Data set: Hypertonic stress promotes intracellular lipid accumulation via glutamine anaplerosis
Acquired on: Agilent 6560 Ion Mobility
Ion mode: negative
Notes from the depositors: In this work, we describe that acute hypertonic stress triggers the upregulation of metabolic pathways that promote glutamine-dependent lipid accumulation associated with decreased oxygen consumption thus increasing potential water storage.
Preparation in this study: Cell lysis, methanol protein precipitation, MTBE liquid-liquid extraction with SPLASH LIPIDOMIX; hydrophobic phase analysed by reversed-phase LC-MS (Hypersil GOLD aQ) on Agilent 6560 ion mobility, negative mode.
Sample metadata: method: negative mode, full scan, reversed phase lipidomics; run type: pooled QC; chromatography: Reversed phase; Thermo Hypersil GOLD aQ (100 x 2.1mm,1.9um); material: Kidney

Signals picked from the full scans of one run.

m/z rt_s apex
266.9998 699 8.9e3
821.0495 699 8.7e3
302.9998 699 8.5e3
889.0564 699 8.5e3
219.0043 699 8.3e3
273.0064 699 7.9e3
111.0450 699 7.9e3
623.5623 700 1.8e4
726.5301 700 1.6e4
417.0122 700 1.2e4
697.0392 700 1.0e4
725.0419 700 9.8e3
761.0441 700 9.8e3
653.0373 700 9.8e3
729.0419 700 9.2e3
843.0523 700 9.0e3
819.0497 700 8.6e3
935.0586 700 8.3e3
766.5200 700 7.7e3
621.5787 701 1.5e4
359.0041 701 1.0e4
613.0291 701 9.8e3
507.0221 701 9.6e3
900.5760 701 9.5e3
719.0414 701 9.4e3
829.0511 701 8.9e3
861.0547 701 8.8e3
867.5400 702 1.1e4
527.0227 702 1.1e4
411.0124 702 9.7e3
585.0287 702 9.5e3
663.0350 702 9.3e3
765.0459 702 9.3e3
791.5206 702 9.0e3
791.0460 702 8.8e3
1492.0138 703 2.1e4
619.5664 703 2.1e4
561.0275 703 1.1e4
531.0209 703 1.1e4
475.0192 703 9.9e3
333.0082 703 9.6e3
645.0321 703 9.6e3
345.0078 703 9.2e3
811.0500 703 9.2e3
925.0600 703 9.1e3
1449.0250 703 9.0e3
869.0541 703 8.7e3
913.0586 703 7.7e3
551.5308 704 1.4e4
721.5459 704 1.3e4
1501.0524 704 1.0e4
707.0399 704 9.4e3
767.0465 704 9.2e3
699.0406 704 9.1e3
759.0435 704 9.1e3
419.0154 704 9.0e3
347.0083 704 8.9e3
903.0581 704 8.4e3
653.0324 704 8.1e3
893.5543 705 1.7e4
563.4690 705 1.7e4
792.5321 705 1.4e4
569.0274 705 1.1e4
361.0085 705 1.0e4
525.0235 705 1.0e4
799.0493 705 9.4e3
853.6782 705 9.0e3
879.0555 705 8.4e3
465.0175 706 1.3e4
433.0146 706 1.2e4
473.0156 706 1.1e4
611.0315 706 1.1e4
533.0242 706 1.0e4
563.0253 706 1.0e4
733.0425 706 1.0e4
385.0107 706 1.0e4
619.0307 706 9.8e3
703.0414 706 9.7e3
711.0405 706 9.6e3
715.0410 706 9.6e3
1144.9264 706 9.0e3
823.0495 706 8.9e3
847.0529 706 8.6e3
915.0579 706 8.4e3
782.5058 707 2.6e4
868.5393 707 1.6e4
309.0011 707 1.4e4
339.0074 707 1.4e4
423.0120 707 1.2e4
629.0326 707 1.2e4
519.0237 707 1.1e4
451.0173 707 1.1e4
349.0072 707 1.1e4
389.0105 707 1.1e4
587.0286 707 1.1e4
285.0006 707 1.0e4
467.0167 707 1.0e4
329.0054 707 1.0e4
671.0371 707 1.0e4
264.9909 707 9.7e3
605.0316 707 9.5e3
393.0092 707 9.5e3
567.0258 707 9.3e3
242.9913 707 9.1e3
785.0474 707 9.1e3
276.9969 707 9.0e3
539.0255 707 8.8e3
228.9910 707 8.5e3
857.0533 707 8.2e3
355.0116 708 1.2e4
693.0390 708 1.0e4
601.0306 708 1.0e4
797.0484 708 1.0e4
555.0251 708 1.0e4
741.0426 708 9.9e3
779.0473 708 9.5e3
721.0409 708 9.1e3
803.0486 708 9.0e3
731.0429 708 9.0e3
873.0544 708 8.4e3
817.5254 709 1.2e4
371.0096 709 1.1e4
315.0064 709 1.1e4
379.0093 709 1.0e4
477.0195 709 1.0e4
710.4767 709 1.0e4
559.0271 709 1.0e4
773.0459 709 9.9e3
453.0147 709 9.9e3
597.0295 709 9.7e3
321.0080 709 9.7e3
635.0345 709 9.6e3
763.0459 709 9.4e3
255.0050 709 8.4e3
231.0040 709 8.1e3
770.5124 710 2.2e4
280.9986 710 1.3e4
951.2324 710 1.2e4
449.0158 710 1.1e4
753.0444 710 1.1e4
537.0232 710 1.1e4
427.0163 710 1.0e4
659.0347 710 1.0e4
527.0271 710 1.0e4
583.0289 710 1.0e4
481.0164 710 1.0e4
677.0358 710 1.0e4
755.0439 710 1.0e4
657.0362 710 9.8e3
501.0212 710 9.7e3
523.0226 710 9.6e3
263.0034 710 9.2e3
244.9952 710 9.2e3
343.0059 710 9.0e3
827.0512 710 8.5e3
963.0632 710 8.4e3
867.0539 710 8.0e3
547.0241 711 1.2e4
545.0243 711 1.2e4
487.0198 711 1.2e4
515.0220 711 1.1e4
286.9932 711 1.1e4
513.0211 711 1.1e4
325.0021 711 1.0e4
593.0304 711 1.0e4
427.0116 711 9.6e3
705.0403 711 9.4e3
353.0074 711 9.3e3
723.0418 711 9.3e3
304.9970 711 9.2e3
603.0313 711 8.9e3
871.0537 711 8.2e3
271.1908 711 8.2e3
795.0476 711 8.2e3
841.0509 711 8.0e3
272.9968 711 7.8e3
838.5630 712 2.4e4
483.0194 712 1.1e4
541.0263 712 1.1e4
421.0136 712 1.1e4
769.0461 712 1.0e4
701.0395 712 1.0e4
335.0051 712 9.8e3
295.0043 712 9.7e3
439.0147 712 9.5e3
679.0372 712 9.4e3
787.0464 712 9.4e3
287.0116 712 9.4e3
713.0403 712 9.2e3
681.0361 712 9.0e3
905.0574 712 8.3e3
961.0626 712 8.2e3
577.0280 713 1.2e4
497.0209 713 1.1e4
591.0305 713 1.1e4
409.0114 713 1.0e4
749.0443 713 1.0e4
621.0327 713 9.9e3
637.0339 713 9.8e3
631.0308 713 9.6e3
